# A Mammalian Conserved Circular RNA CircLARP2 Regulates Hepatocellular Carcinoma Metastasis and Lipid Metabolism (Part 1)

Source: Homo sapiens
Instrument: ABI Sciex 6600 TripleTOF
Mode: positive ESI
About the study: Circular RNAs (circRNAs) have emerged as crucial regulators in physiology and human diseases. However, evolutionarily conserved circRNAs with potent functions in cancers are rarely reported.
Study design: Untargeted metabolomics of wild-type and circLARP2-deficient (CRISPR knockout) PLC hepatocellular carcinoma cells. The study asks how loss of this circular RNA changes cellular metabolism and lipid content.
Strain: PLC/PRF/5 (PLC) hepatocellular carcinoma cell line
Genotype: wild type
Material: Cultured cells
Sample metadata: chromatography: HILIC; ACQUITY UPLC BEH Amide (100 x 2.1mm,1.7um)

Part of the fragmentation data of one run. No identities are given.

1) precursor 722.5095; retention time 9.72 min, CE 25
184.0729  100
185.0765  27
359.2572  16
186.0774  11
364.2602  7
598.4877  4
146.9814  4
86.0967  3
131.0853  2
95.0859  2

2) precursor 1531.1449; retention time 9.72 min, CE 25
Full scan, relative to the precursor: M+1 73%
184.0728  100
185.0764  7
785.5869  6
746.5681  6
784.5832  6
747.5718  6
86.0968  4
1531.1472  4

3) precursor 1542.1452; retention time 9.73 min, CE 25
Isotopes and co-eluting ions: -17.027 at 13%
184.0728  100
758.5676  12
784.5832  11
86.0968  4
1542.1439  3

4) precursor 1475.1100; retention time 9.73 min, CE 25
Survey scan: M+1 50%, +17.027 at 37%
184.0728  100
785.5873  7
185.0764  6
784.5838  6
690.5421  5
691.5450  4
86.0968  3
1475.1210  3

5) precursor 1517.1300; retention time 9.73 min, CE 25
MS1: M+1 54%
184.0729  100
759.5713  8
758.5679  8
185.0765  6
1517.1316  4
86.0968  4
785.5870  2
732.5530  2

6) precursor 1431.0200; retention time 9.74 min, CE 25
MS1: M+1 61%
549.4868  100
599.5022  91
600.5057  88
550.4901  77
184.0730  58
313.2730  37
314.2764  11
690.5406  8
691.5432  7
95.0858  6
239.2364  5
203.1794  5
81.0703  4
185.0765  4
741.5260  3
740.5222  3
109.1012  3
83.0859  3
97.1015  3
237.2209  3
123.1168  3
119.0856  3
269.2259  2
121.1011  2
91.0545  2
330.2795  2
133.1010  2

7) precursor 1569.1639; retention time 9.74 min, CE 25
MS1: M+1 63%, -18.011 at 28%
184.0728  100
784.5831  12
785.5869  12
185.0764  6
86.0968  4
1569.1630  3

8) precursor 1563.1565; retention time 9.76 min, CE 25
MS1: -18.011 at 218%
184.0728  100
185.0764  6
86.0968  4
817.5917  3
746.5683  3
816.5874  3
1563.1558  2
747.5752  2
198.0884  2

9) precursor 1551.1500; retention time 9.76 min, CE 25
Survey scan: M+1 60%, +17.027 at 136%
184.0728  100
793.5917  7
185.0764  7
792.5881  7
758.5676  4
86.0967  4
759.5710  4
1551.1532  3

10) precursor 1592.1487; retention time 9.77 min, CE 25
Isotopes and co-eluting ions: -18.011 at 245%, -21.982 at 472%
184.0728  100
784.5834  6
808.5820  6
834.5991  5
758.5676  5
86.0968  4
1592.1598  3
198.0884  2

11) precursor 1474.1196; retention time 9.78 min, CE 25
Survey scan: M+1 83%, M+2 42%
184.0729  100
784.5835  11
690.5421  9
86.0968  3
1474.1176  3

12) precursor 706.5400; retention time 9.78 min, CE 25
184.0729  100
185.0765  9
86.0968  3
706.5322  2

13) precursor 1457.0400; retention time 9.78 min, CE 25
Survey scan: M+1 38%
184.0729  100
575.5022  75
576.5054  65
599.5021  64
600.5054  58
313.2729  24
626.5208  14
625.5179  13
549.4867  12
550.4896  9
314.2764  8
690.5417  8
691.5449  7
185.0764  6
95.0858  5
767.5757  4
81.0704  4
203.1793  4
766.5734  4
339.2888  3
109.1011  3
83.0859  3
121.1012  3
86.0967  3
237.2209  2
97.1015  2
265.2517  2
135.1166  2

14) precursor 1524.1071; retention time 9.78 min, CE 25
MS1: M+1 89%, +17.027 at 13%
184.0728  100
792.5883  8
784.5850  6
732.5524  4
86.0968  3
758.5674  3

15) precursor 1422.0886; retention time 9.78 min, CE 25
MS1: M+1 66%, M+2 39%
184.0728  100
732.5524  12
690.5420  11
1422.0878  3
86.0968  3

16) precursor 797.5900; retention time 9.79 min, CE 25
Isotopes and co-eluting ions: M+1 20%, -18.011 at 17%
184.0729  100
185.0765  13
797.5880  6
86.0968  4

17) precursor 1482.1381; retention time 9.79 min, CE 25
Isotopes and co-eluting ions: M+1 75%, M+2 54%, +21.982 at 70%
184.0728  100
792.5884  14
625.5176  7
690.5421  7
575.5024  7
86.0968  4
600.5056  2
1482.1234  2

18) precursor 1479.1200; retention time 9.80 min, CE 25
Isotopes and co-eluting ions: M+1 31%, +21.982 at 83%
184.0728  100
185.0764  7
759.5710  6
720.5536  6
758.5678  5
721.5557  5
1479.1173  5
86.0968  3

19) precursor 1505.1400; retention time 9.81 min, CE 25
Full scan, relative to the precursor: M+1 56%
184.0728  100
185.0764  7
785.5869  5
720.5527  5
721.5559  4
784.5833  4
86.0968  4
1505.1312  4

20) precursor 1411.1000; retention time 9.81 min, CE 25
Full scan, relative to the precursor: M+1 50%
184.0729  100
185.0765  7
721.5558  7
690.5421  6
720.5522  6
691.5453  6
1411.0903  4
86.0968  3

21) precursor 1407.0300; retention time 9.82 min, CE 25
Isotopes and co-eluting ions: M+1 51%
184.0728  100
575.5022  16
576.5052  15
549.4868  15
550.4898  12
690.5416  9
691.5446  6
185.0764  4
717.5742  4
86.0968  3
716.5561  2

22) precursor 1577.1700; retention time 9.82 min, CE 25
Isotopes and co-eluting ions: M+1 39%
184.0727  100
185.0764  6
793.5920  5
792.5884  5
86.0968  4
784.5832  3
785.5870  3
819.6073  3
818.6039  2
1577.1700  2

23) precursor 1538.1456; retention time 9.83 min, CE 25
184.0728  100
818.6038  7
792.5884  6
86.0968  4
720.5525  4
746.5682  3
198.0885  2
1538.1487  2

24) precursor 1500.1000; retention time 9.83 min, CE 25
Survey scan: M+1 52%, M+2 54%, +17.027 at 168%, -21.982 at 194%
184.0729  100
784.5843  11
716.5578  4
86.0968  4
185.0765  3

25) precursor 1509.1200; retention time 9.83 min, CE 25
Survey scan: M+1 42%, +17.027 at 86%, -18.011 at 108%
184.0728  100
185.0764  6
792.5883  5
819.6075  4
793.5920  4
86.0968  4
818.6041  4
690.5420  2

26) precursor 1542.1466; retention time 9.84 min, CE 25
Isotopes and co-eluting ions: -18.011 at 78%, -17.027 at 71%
184.0728  100
784.5831  11
758.5675  11
1542.1443  4
86.0968  4

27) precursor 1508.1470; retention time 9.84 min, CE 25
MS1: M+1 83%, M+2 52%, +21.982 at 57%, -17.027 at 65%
184.0728  100
792.5882  8
818.6036  7
86.0968  3
690.5422  3
651.5331  3
716.5583  3
1508.1379  2
575.5026  2

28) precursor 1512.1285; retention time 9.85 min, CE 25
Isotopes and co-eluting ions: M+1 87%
184.0728  100
792.5883  12
720.5524  7
86.0968  4
746.5684  3
1512.1344  3

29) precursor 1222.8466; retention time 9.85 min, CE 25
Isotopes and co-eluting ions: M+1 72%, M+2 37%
1222.8466  100
563.2263  21
731.4124  16
675.3509  14
619.2897  12
729.2922  10
785.3565  6
259.1692  6
787.4734  6
843.5333  5
899.5953  5
219.1740  4
841.4171  4
260.1721  2
184.0728  2
301.8019  2
711.2866  2
82.9124  1
163.1124  1
757.8804  1
198.9786  1

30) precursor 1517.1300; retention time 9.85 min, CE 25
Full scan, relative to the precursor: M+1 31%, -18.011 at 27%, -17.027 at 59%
184.0728  100
759.5712  7
758.5676  7
185.0764  7
1517.1318  4
86.0968  3
785.5869  3
732.5526  3
733.5558  3
784.5834  3

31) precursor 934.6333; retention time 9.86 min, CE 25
629.5489  100
339.2889  6
95.0858  5
341.3047  4
81.0702  3
109.1012  3
93.0700  2
97.1014  2
286.9904  2
85.1017  2

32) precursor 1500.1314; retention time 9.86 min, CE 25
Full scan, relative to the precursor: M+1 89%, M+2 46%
184.0728  100
784.5834  12
716.5576  9
86.0968  4
1500.1321  3

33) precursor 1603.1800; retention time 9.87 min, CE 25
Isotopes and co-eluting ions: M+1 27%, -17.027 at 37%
184.0728  100
819.6074  8
818.6039  7
185.0764  7
784.5831  4
86.0968  4
785.5868  4
1603.1832  2

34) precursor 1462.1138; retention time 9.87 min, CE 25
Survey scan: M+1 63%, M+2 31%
184.0728  100
746.5678  14
716.5576  11
1462.1169  4
86.0968  3

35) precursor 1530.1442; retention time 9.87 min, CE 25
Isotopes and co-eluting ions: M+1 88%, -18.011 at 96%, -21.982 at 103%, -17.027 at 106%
184.0729  100
784.5836  10
746.5683  10
86.0968  4
1530.1442  3
198.0887  2

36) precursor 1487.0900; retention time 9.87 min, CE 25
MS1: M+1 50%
184.0728  100
720.5522  8
185.0764  7
721.5556  7
767.5757  4
766.5727  4
86.0968  3

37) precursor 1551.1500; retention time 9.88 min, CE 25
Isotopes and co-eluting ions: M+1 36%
184.0728  100
185.0764  6
785.5870  5
784.5836  5
86.0968  4
767.5764  3
766.5728  3
1551.1531  2

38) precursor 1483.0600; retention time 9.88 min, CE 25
184.0728  100
575.5022  9
625.5175  8
626.5211  8
576.5057  7
716.5574  7
185.0764  6
717.5606  6
767.5755  5
766.5723  5
86.0968  3
339.2886  3

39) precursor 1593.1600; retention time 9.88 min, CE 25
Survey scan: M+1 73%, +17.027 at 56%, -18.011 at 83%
184.0728  100
185.0764  6
809.5859  5
784.5828  5
808.5828  5
785.5860  4
86.0968  4
1593.1635  3

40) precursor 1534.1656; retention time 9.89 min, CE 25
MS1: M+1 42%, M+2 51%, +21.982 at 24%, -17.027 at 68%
184.0728  100
818.6036  11
716.5575  5
626.5210  5
185.0764  4
86.0967  4
768.5594  3
625.5173  3
1534.1527  2
627.5247  2
767.5757  2

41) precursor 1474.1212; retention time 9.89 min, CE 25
184.0728  100
758.5673  10
716.5575  9
1474.1179  3
86.0967  3
784.5832  2

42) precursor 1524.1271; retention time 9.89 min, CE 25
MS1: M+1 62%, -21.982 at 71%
184.0728  100
758.5674  8
766.5724  6
86.0968  4
808.5824  3
716.5574  3
1524.1321  3

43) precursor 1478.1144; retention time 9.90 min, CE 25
184.0728  100
746.5679  7
732.5526  7
1478.1176  4
185.0764  3
86.0968  3
720.5526  3
758.5678  3

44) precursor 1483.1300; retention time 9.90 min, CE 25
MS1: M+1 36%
184.0728  100
185.0764  6
716.5571  6
717.5607  6
767.5757  6
766.5722  5
86.0968  3
1483.1267  3
575.5024  2
625.5173  2
626.5215  2

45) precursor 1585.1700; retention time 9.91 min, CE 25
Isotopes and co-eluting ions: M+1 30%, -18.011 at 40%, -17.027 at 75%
184.0728  100
819.6072  8
818.6038  7
185.0764  6
86.0968  4
766.5728  4
767.5765  3

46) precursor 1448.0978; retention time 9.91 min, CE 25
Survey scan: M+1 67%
184.0728  100
732.5520  10
716.5573  9
1448.1035  4
86.0967  3
758.5674  3
690.5422  2

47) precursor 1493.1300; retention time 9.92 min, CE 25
184.0728  100
746.5679  12
747.5713  12
185.0765  7
1493.1321  4
86.0968  3

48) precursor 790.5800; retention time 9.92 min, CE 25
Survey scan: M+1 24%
184.0729  100
790.5725  5
649.5166  4
86.0968  4

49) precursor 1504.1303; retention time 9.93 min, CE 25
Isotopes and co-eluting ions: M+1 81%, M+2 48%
184.0728  100
758.5675  10
746.5678  10
86.0968  4
1504.1287  3

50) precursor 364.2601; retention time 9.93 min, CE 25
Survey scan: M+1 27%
364.2599  100
266.2835  80

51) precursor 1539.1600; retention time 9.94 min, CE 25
184.0728  100
185.0764  6
793.5922  6
746.5682  6
792.5887  5
747.5715  5
86.0968  4
1539.1537  3
